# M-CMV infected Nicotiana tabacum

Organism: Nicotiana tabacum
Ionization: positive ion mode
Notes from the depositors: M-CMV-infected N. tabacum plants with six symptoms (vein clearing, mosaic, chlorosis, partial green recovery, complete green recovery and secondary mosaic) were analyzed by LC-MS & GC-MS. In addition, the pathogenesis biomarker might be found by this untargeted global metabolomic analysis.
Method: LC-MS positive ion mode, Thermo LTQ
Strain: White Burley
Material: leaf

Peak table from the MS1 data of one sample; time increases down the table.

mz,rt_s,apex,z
221.1,117,2.1e4,-
242.3,118,1.6e4,-
374.1,118,3.5e4,1
224.2,118,2.5e4,-
643.6,118,1.7e4,1
512.2,118,1.4e4,-
408.2,118,1.4e4,1
138.1,119,2.2e4,-
257.2,119,1.7e4,-
324.1,119,1.6e4,-
309.2,119,1.9e4,-
627.6,120,2.7e4,1
203.1,120,3.5e4,-
286.3,121,1.6e4,-
184.1,121,5.3e4,-
386.3,121,1.8e4,-
328.3,121,1.3e4,-
347.4,122,6.8e4,-
182.1,122,4.2e4,-
195.2,122,3.5e4,-
353.3,122,1.8e4,1
189.1,122,2.3e4,-
233.2,122,1.9e4,-
386.1,122,1.8e4,-
449.3,122,1.7e4,1
212.2,122,5.6e4,-
178.1,122,3.6e4,-
306.2,122,1.4e4,-
165.1,123,2.3e4,-
268.2,123,2.0e4,-
320.2,123,1.3e4,-
346.3,124,2.2e4,-
193.2,124,2.0e4,-
188.1,124,2.7e4,-
216.2,124,1.7e4,-
261.2,124,1.3e4,-
170.1,125,1.8e4,-
218.1,125,7.5e4,-
254.2,125,1.5e4,-
341.1,125,2.4e4,-
385.5,125,2.3e4,-
293.4,125,1.7e4,-
234.1,126,7.3e4,-
461.1,126,6.9e4,1
242.2,126,6.8e4,1
384.9,126,3.3e4,-
238.2,126,2.6e4,-
310.2,126,1.9e4,-
319.3,126,1.3e4,-
214.2,126,5.0e4,-
257.2,126,2.2e4,-
178.1,127,2.7e4,-
296.2,127,4.4e4,-
84.0,127,2.9e4,-
160.2,127,2.7e4,-
282.1,127,1.8e4,-
329.2,127,1.5e4,-
384.4,128,2.4e4,-
247.3,128,1.6e4,-
121.1,128,1.4e4,-
332.3,128,5.9e4,1
95.5,128,5.2e4,-
230.2,128,4.8e4,-
364.3,128,3.1e4,1
352.4,128,2.2e4,-
337.2,128,1.4e4,-
298.3,128,1.3e4,-
235.1,129,3.0e4,-
342.2,129,1.9e4,-
213.1,129,1.8e4,-
212.1,129,5.2e4,-
229.1,129,3.6e4,-
228.3,129,1.6e4,-
386.2,130,2.1e4,1
90.1,131,1.4e4,-
173.1,131,4.6e4,-
423.5,131,1.4e4,1
301.3,132,3.5e4,-
351.5,132,1.5e4,-
599.6,132,7.2e4,1
726.5,132,6.5e4,1
158.1,132,4.2e4,-
300.3,132,6.7e4,-
307.3,132,6.2e4,-
246.2,132,5.1e4,-
245.0,132,2.1e4,-
483.3,132,1.6e4,-
438.3,133,5.6e4,-
439.2,133,3.7e4,-
146.1,133,2.3e4,-
223.1,133,1.3e4,-
303.5,134,3.8e4,-
330.2,134,1.3e4,-
490.1,134,7.0e4,1
294.2,134,1.6e4,-
341.0,134,1.4e4,-
232.2,134,7.1e4,1
488.0,134,7.1e4,1
890.4,134,5.3e4,-
441.1,134,3.2e4,-
681.3,134,2.4e4,1
518.1,134,2.0e4,-
283.1,134,1.7e4,-
308.2,134,1.6e4,-
440.2,134,1.6e4,-
486.8,134,1.4e4,-
514.4,135,3.4e4,-
487.4,135,2.6e4,-
231.3,135,1.9e4,-
328.3,135,1.6e4,-
684.4,135,1.3e4,-
306.2,135,6.8e4,-
208.3,135,5.9e4,-
594.1,135,2.4e4,-
413.1,136,2.0e4,-
415.2,136,1.9e4,1
510.3,136,1.5e4,-
264.0,136,1.3e4,-
227.1,136,4.4e4,-
483.2,136,1.5e4,1
385.3,137,3.1e4,1
746.2,137,2.1e4,-
380.2,137,2.0e4,1
338.2,137,1.9e4,1
319.3,137,1.3e4,-
697.4,137,1.6e4,1
298.1,137,7.1e4,1
265.3,137,6.3e4,-
276.2,137,3.4e4,1
342.2,138,3.0e4,-
284.2,138,2.2e4,-
882.7,138,2.5e4,1
358.3,138,1.4e4,-
256.1,139,5.7e4,1
303.5,139,4.0e4,-
442.6,139,2.7e4,-
408.1,139,4.2e4,-
635.2,140,2.8e4,1
409.0,140,2.1e4,-
297.2,140,1.6e4,-
456.2,140,1.3e4,-
599.6,140,5.3e4,1
545.1,140,4.8e4,1
375.1,140,1.6e4,-
372.3,140,1.6e4,-
252.2,140,1.5e4,-
208.1,140,1.4e4,-
564.5,140,6.9e4,1
312.1,140,5.8e4,1
301.3,140,3.2e4,-
697.3,141,3.3e4,1
317.3,141,2.1e4,-
383.4,141,1.7e4,1
378.1,141,1.3e4,-
387.1,141,3.6e4,-
526.5,141,1.9e4,-
268.1,141,1.7e4,-
536.3,141,1.6e4,-
347.2,142,3.6e4,-
281.2,142,2.0e4,-
144.1,142,1.8e4,-
668.4,142,1.8e4,-
176.1,142,1.4e4,-
286.2,142,1.3e4,-
323.2,143,4.9e4,-
446.2,143,1.5e4,-
174.2,143,3.6e4,-
118.1,143,2.9e4,-
266.2,143,2.2e4,-
373.2,143,1.5e4,-
265.2,144,3.2e4,-
442.7,144,3.1e4,-
882.7,144,1.8e4,1
258.3,144,1.4e4,-
442.0,144,6.2e4,1
295.2,144,6.1e4,-
152.1,144,4.8e4,-
519.1,145,2.7e4,1
502.2,145,7.1e4,1
340.2,145,6.9e4,1
318.3,145,2.4e4,-
797.0,145,2.0e4,1
353.2,145,1.9e4,-
524.4,145,1.9e4,-
260.2,145,1.7e4,-
292.5,146,4.2e4,-
583.8,146,3.9e4,-
389.5,146,2.9e4,-
351.3,146,1.7e4,-
389.9,146,3.1e4,-
296.1,146,1.5e4,-
182.1,147,4.6e4,-
129.1,147,2.6e4,-
322.9,147,2.2e4,-
374.1,147,1.7e4,-
192.1,148,3.1e4,-
310.2,148,2.3e4,-
99.0,148,1.5e4,-
308.2,148,4.6e4,-
272.2,148,2.8e4,1
